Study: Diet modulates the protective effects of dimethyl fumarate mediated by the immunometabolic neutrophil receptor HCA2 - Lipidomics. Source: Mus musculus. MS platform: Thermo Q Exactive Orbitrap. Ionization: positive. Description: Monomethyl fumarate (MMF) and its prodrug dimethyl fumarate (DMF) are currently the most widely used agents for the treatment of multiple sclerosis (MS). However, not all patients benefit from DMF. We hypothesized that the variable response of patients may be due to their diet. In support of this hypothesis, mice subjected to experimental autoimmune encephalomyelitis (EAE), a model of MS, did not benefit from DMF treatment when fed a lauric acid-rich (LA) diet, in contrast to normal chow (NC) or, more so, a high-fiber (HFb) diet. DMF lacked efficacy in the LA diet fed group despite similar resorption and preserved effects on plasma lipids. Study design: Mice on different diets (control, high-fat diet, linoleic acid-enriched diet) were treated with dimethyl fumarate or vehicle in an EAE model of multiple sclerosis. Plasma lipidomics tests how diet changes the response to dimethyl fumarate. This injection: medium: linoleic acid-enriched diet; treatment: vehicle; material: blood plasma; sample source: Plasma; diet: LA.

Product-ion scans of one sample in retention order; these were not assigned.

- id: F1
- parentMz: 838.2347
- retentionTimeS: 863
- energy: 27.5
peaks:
* 91.9486(171)
* 91.9545(120)
* 146.9818(185)
* 156.1342(88)
* 184.0737(1000)
* 241.0925(92)
* 356.0757(97)
* 357.0688(103)
* 621.1656(84)
* 716.6520(103)

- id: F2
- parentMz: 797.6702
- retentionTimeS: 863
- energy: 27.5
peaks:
* 71.0857(366)
* 91.9489(447)
* 91.9543(441)
* 184.0741(1000)
* 244.2604(264)
* 250.2540(428)
* 251.2554(320)
* 351.8803(276)
* 423.9388(259)
* 508.8303(293)

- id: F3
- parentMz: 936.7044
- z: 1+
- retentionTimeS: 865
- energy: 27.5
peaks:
* 91.9520(218)
* 176.0775(54)
* 219.1758(186)
* 307.8339(67)
* 403.0637(58)
* 437.5311(65)
* 577.5211(1000)
* 749.7514(75)

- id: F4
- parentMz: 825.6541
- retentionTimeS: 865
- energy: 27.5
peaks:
* 86.0966(108)
* 91.9515(88)
* 146.9823(254)
* 184.0739(1000)
* 185.0774(86)
* 331.9742(24)
* 620.5683(46)
* 642.5529(104)
* 766.5533(49)
* 825.6547(39)

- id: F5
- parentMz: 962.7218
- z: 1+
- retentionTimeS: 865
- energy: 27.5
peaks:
* 91.9522(564)
* 126.9299(106)
* 146.9822(145)
* 167.9811(99)
* 219.1750(229)
* 224.8390(104)
* 265.2535(129)
* 336.9313(98)
* 603.5392(1000)
* 826.5662(286)

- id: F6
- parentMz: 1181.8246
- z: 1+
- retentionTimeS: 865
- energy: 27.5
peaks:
* 91.9506(1000)
* 126.0554(239)
* 186.0762(525)
* 204.0875(634)
* 295.9409(239)
* 462.8376(283)
* 636.6306(961)
* 1156.4949(302)

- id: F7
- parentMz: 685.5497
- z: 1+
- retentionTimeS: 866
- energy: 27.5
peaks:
* 55.3801(248)
* 60.8403(281)
* 91.9495(1000)
* 132.1583(273)
* 250.3269(330)
* 459.0012(342)

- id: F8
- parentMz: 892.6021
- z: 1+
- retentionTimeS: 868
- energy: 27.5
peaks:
* 86.0967(278)
* 91.9509(478)
* 146.9824(1000)
* 184.0740(542)
* 405.6553(130)
* 416.4372(133)
* 619.5649(218)
* 641.5500(540)
* 765.5392(273)
* 824.6253(190)

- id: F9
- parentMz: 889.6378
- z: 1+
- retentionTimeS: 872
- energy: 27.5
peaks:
* 86.0967(185)
* 91.9491(131)
* 91.9546(113)
* 102.9474(65)
* 146.9823(227)
* 432.7805(70)
* 638.5878(1000)
* 762.5779(480)
* 821.6547(141)

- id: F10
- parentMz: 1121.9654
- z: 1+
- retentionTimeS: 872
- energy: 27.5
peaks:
* 91.9524(592)
* 153.0469(179)
* 409.6961(191)
* 506.4950(187)
* 523.1718(169)
* 553.4575(680)
* 591.4952(1000)
* 702.0071(188)
* 858.4706(215)
* 898.1959(221)

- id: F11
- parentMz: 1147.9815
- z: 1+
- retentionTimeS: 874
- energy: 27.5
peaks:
* 91.9471(92)
* 91.9533(275)
* 198.0760(43)
* 385.0429(44)
* 403.3023(51)
* 469.7963(43)
* 553.4593(201)
* 617.5142(1000)
* 816.9041(57)
* 1093.0470(45)

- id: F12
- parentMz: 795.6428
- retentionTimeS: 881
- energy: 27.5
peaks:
* 85.1011(45)
* 91.9476(85)
* 91.9537(230)
* 184.0741(1000)
* 185.0770(111)
* 266.3134(45)
* 363.1047(47)
* 402.9093(48)
* 490.2823(55)
* 612.5634(50)

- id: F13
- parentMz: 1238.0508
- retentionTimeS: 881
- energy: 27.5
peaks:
* 91.9494(538)
* 91.9557(306)
* 221.0503(127)
* 313.2297(160)
* 521.8254(153)
* 605.1471(153)
* 617.5098(617)
* 643.5271(1000)
* 652.6001(174)

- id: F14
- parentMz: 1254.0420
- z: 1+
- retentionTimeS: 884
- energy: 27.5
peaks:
* 91.9528(34)
* 95.0859(19)
* 155.1436(22)
* 183.1754(22)
* 411.3481(158)
* 433.3300(159)
* 439.3807(88)
* 461.3605(86)
* 633.5091(1000)
* 643.5294(777)

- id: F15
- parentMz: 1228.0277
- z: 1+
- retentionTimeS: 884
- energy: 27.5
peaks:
* 91.9525(197)
* 214.1991(72)
* 373.7889(63)
* 411.3452(130)
* 433.3276(208)
* 439.3793(151)
* 441.7356(72)
* 461.3599(112)
* 617.5126(604)
* 633.5093(1000)

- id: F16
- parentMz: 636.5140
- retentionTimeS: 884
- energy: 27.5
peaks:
* 67.0357(87)
* 71.8853(110)
* 91.9481(167)
* 91.9542(392)
* 160.0520(101)
* 413.3546(267)
* 435.3367(179)
* 442.3882(135)
* 541.3868(118)
* 636.5185(1000)

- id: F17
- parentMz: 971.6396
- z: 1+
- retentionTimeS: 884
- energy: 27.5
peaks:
* 86.0967(181)
* 91.9494(112)
* 146.9825(145)
* 559.1741(33)
* 652.6026(1000)
* 776.5955(658)
* 835.6700(151)

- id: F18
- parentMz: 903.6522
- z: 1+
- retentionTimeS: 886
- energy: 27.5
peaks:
* 71.0731(10)
* 86.0967(234)
* 91.9477(14)
* 91.9540(24)
* 146.9823(154)
* 612.6152(20)
* 630.6223(16)
* 652.6022(1000)
* 776.5959(595)
* 835.6706(133)

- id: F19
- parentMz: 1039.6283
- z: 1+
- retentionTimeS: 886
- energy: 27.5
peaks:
* 86.0967(165)
* 91.9496(322)
* 91.9560(148)
* 312.0484(102)
* 376.8627(102)
* 652.6010(1000)
* 698.2419(117)
* 703.7385(98)
* 776.5927(795)
* 835.6619(343)

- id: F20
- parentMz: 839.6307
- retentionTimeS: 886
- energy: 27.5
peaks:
* 86.0966(480)
* 91.9540(202)
* 146.9822(986)
* 148.9867(118)
* 184.0738(1000)
* 634.5900(130)
* 654.6091(378)
* 655.6049(237)
* 656.6176(521)
* 780.5919(323)

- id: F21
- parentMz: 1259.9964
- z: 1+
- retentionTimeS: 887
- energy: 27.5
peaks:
* 91.9503(1000)
* 127.1325(191)
* 160.2095(200)
* 340.1390(229)
* 375.9152(231)
* 447.1448(244)
* 448.3055(209)

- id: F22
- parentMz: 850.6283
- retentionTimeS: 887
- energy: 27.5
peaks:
* 86.0967(49)
* 91.9506(14)
* 104.1072(12)
* 146.9823(29)
* 184.0740(1000)
* 667.5673(13)

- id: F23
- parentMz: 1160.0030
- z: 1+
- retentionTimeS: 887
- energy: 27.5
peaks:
* 91.9483(974)
* 91.9541(1000)
* 184.0733(803)
* 194.8140(476)
* 446.3895(471)
* 595.7807(585)
* 633.5092(538)
* 634.5096(521)
* 700.5928(508)
* 885.3033(539)

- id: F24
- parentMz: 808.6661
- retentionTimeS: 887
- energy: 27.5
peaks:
* 71.0856(50)
* 86.0968(143)
* 91.9478(68)
* 91.9539(107)
* 146.9821(390)
* 184.0740(1000)
* 252.2688(69)
* 264.2692(589)
* 603.5342(91)
* 625.5139(189)

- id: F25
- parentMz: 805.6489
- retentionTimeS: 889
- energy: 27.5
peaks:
* 68.0167(27)
* 86.0971(44)
* 91.9524(125)
* 112.0361(27)
* 184.0740(1000)
* 185.0777(164)
* 308.3539(29)

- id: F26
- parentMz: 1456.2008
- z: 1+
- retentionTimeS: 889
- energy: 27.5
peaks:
* 117.1361(25)
* 146.9820(91)
* 312.1208(32)
* 396.8098(33)
* 652.6014(1000)
* 748.7349(32)
* 776.5968(532)
* 835.6694(162)
* 948.2405(36)
* 1188.5986(36)

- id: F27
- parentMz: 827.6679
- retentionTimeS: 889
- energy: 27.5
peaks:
* 86.0968(39)
* 91.9522(51)
* 104.1079(15)
* 146.9830(16)
* 184.0740(1000)
* 185.0775(213)
* 186.0781(59)
* 528.0868(12)
* 560.2914(11)
* 682.7993(11)

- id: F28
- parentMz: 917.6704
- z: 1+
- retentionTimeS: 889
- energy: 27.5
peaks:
* 86.0968(286)
* 91.9505(350)
* 91.9557(87)
* 146.9819(156)
* 184.0737(812)
* 294.8303(82)
* 605.7504(103)
* 652.6019(1000)
* 776.5953(510)
* 835.6736(119)

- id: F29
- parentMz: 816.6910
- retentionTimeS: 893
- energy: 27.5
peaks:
* 60.0810(10)
* 86.0966(35)
* 125.0002(12)
* 184.0740(1000)
* 185.0776(67)
* 186.0782(48)

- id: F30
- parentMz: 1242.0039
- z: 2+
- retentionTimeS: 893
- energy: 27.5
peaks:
* 198.0889(21)
* 612.6090(25)
* 652.6025(1000)
* 653.6057(302)
* 776.5952(971)
* 777.5989(318)
* 778.6044(18)
* 835.6692(517)
* 836.6725(184)
* 837.6752(13)

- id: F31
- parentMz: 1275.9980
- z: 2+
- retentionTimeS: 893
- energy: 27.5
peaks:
* 612.6130(24)
* 652.6023(896)
* 653.6049(263)
* 776.5952(1000)
* 777.5986(316)
* 778.6052(30)
* 835.6693(671)
* 836.6706(233)
* 1741.8154(23)
* 2379.3132(24)

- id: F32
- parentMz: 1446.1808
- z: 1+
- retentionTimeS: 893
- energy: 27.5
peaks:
* 146.9824(100)
* 363.1753(22)
* 563.6797(24)
* 612.6079(27)
* 652.6020(1000)
* 653.6016(47)
* 776.4579(38)
* 776.5956(645)
* 835.6681(174)
* 867.5876(26)

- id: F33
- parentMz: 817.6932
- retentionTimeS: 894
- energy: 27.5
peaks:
* 86.0967(35)
* 184.0740(1000)
* 185.0775(130)
* 186.0784(21)

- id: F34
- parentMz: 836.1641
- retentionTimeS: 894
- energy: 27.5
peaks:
* 86.0967(333)
* 91.9502(61)
* 91.9557(26)
* 146.9822(298)
* 652.6019(1000)
* 652.7121(40)
* 653.5103(26)
* 653.6068(317)
* 776.5953(256)
* 777.6069(110)

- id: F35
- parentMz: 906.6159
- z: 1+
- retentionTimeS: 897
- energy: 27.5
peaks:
* 86.0967(349)
* 91.9493(102)
* 146.9823(1000)
* 164.9931(43)
* 633.5839(248)
* 653.6053(70)
* 654.6111(45)
* 655.5624(599)
* 779.5540(344)
* 838.6350(316)

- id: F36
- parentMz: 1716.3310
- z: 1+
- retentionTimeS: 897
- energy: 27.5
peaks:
* 146.9822(76)
* 362.4416(65)
* 652.6009(1000)
* 653.6073(488)
* 776.5952(799)
* 777.5902(416)
* 787.3362(84)
* 835.6655(463)
* 836.6713(204)
* 1698.5457(111)

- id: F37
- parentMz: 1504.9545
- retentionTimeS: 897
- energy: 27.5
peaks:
* 126.0554(176)
* 144.0663(258)
* 186.0767(462)
* 204.0871(1000)
* 205.0911(233)
* 264.2694(453)
* 265.2727(261)
* 652.6064(164)
* 776.5896(201)
* 964.0336(174)

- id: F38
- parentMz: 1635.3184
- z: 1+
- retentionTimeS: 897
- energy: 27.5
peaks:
* 146.9820(171)
* 184.0737(272)
* 278.1511(111)
* 399.9107(123)
* 640.0121(146)
* 652.6052(1000)
* 776.5988(810)
* 835.6720(242)
* 953.5187(150)
* 961.4626(177)

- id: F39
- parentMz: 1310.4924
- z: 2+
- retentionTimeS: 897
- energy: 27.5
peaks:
* 652.6019(791)
* 653.6053(246)
* 776.5982(1000)
* 777.5955(318)
* 835.6695(630)
* 836.6725(224)
* 913.4827(74)
* 1090.7885(86)
* 1127.1835(73)
* 1177.7118(72)

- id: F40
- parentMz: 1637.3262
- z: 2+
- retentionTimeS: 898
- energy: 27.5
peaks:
* 566.3412(149)
* 652.6039(1000)
* 653.6102(450)
* 681.8486(155)
* 776.5980(693)
* 777.5985(489)
* 835.6732(456)
* 836.6825(327)
* 886.6527(239)
* 2589.2869(260)

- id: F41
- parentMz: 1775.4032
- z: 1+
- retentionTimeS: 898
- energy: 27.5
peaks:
* 184.0737(1000)
* 261.3586(163)
* 274.4508(150)
* 306.7709(176)
* 442.0620(192)
* 451.1776(201)
* 485.5339(188)
* 652.6005(261)
* 776.5951(307)
* 1732.3971(261)

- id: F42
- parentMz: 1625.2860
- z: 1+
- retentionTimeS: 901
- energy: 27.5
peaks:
* 146.9822(429)
* 184.0741(241)
* 626.5841(807)
* 652.6028(1000)
* 653.6082(376)
* 750.5824(608)
* 751.5889(237)
* 776.5989(803)
* 835.6724(287)
* 838.6378(272)

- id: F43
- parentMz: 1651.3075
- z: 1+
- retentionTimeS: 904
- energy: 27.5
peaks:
* 146.9817(409)
* 626.5887(179)
* 652.6033(1000)
* 653.6063(608)
* 655.5652(267)
* 750.5828(213)
* 776.5947(649)
* 777.5964(593)
* 835.6668(327)
* 836.6697(316)

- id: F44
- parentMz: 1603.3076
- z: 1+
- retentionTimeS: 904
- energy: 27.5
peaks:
* 135.7720(25)
* 159.7906(23)
* 184.0739(1000)
* 185.0768(40)
* 244.0199(29)
* 248.1834(29)
* 328.4673(40)
* 403.6232(35)
* 651.6284(45)
* 750.5861(78)

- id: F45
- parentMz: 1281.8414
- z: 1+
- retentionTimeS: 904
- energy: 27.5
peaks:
* 91.9536(167)
* 146.9826(70)
* 252.2709(97)
* 264.2695(1000)
* 264.2961(80)
* 282.2803(101)
* 632.6321(114)

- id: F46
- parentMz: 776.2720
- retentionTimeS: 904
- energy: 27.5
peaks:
* 86.0968(47)
* 91.9525(280)
* 167.0561(41)
* 169.0529(48)
* 184.0739(1000)
* 185.0779(157)
* 239.0956(131)
* 240.0956(48)
* 241.0932(58)
* 652.5990(133)

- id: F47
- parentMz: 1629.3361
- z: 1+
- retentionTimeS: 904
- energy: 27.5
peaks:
* 126.2868(47)
* 129.9964(53)
* 146.9819(144)
* 184.0737(1000)
* 302.1301(78)
* 684.5215(93)
* 750.5824(172)
* 1206.7255(103)
* 1259.1926(101)
* 1278.7833(106)

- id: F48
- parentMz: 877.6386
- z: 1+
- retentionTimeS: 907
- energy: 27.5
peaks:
* 71.0729(15)
* 86.0967(229)
* 91.9515(49)
* 146.9822(173)
* 184.0740(155)
* 586.5895(15)
* 626.5870(1000)
* 626.6773(17)
* 750.5805(619)
* 809.6549(139)

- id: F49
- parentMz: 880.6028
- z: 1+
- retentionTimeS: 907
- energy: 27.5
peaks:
* 86.0967(392)
* 91.9523(264)
* 146.9823(1000)
* 184.0738(343)
* 607.5726(302)
* 627.5894(76)
* 629.5461(547)
* 753.5397(434)
* 812.6179(294)
* 842.6730(80)

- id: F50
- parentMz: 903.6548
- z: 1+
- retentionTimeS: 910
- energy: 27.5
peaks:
* 86.0968(185)
* 91.9531(152)
* 146.1469(42)
* 146.9820(141)
* 184.0741(110)
* 520.8083(43)
* 605.3624(44)
* 652.6024(1000)
* 776.5983(426)
* 835.6603(134)

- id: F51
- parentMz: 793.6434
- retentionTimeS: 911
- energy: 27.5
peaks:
* 184.0741(32)
* 252.2694(94)
* 253.2726(55)
* 264.2695(1000)
* 265.2729(604)
* 282.2802(93)
* 283.2833(50)
* 613.6144(24)
* 615.6277(37)
* 631.6230(26)

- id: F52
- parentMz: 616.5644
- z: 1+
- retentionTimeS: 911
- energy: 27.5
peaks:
* 88.0726(65)
* 91.9514(254)
* 262.2538(143)
* 314.9170(69)
* 616.5645(1000)

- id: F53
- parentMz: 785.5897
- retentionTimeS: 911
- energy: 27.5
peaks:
* 57.9432(25)
* 82.9693(32)
* 91.9511(107)
* 184.0740(1000)
* 185.0777(102)
* 216.7635(37)
* 779.9299(39)

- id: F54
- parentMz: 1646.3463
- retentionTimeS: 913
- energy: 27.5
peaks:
* 146.9823(138)
* 652.6041(1000)
* 653.6078(646)
* 776.5956(775)
* 777.6016(467)
* 832.6758(259)
* 833.6705(763)
* 834.6697(850)
* 835.6738(616)
* 836.6765(283)

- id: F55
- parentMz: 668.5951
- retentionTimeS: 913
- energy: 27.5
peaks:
* 57.9444(11)
* 91.9524(51)
* 177.1186(11)
* 668.5983(1000)

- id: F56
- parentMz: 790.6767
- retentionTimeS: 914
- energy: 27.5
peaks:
* 86.0968(42)
* 184.0741(1000)
* 185.0773(32)
* 186.0783(23)

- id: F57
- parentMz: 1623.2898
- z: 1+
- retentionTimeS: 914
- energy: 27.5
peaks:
* 146.9825(1000)
* 184.0733(536)
* 264.2682(924)
* 265.2726(561)
* 462.2402(268)
* 627.5853(293)
* 629.5547(586)
* 630.5547(320)
* 752.5908(368)
* 812.6237(508)

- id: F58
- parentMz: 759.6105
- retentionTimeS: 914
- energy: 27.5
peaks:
* 86.0968(30)
* 91.9485(52)
* 91.9543(48)
* 184.0740(1000)
* 185.0773(137)
* 264.9423(25)
* 321.2400(42)
* 461.4557(26)
* 559.4323(53)
* 759.6119(165)

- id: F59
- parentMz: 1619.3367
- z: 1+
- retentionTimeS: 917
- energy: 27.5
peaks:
* 146.9819(191)
* 264.2691(956)
* 282.2797(109)
* 626.5879(1000)
* 627.5936(624)
* 630.6213(151)
* 750.5813(687)
* 751.5902(504)
* 809.6545(261)
* 810.6523(112)

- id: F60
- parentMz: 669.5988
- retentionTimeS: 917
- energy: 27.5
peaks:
* 81.0704(84)
* 91.9497(304)
* 91.9555(158)
* 339.2900(109)
* 554.1002(101)
* 669.5915(1000)
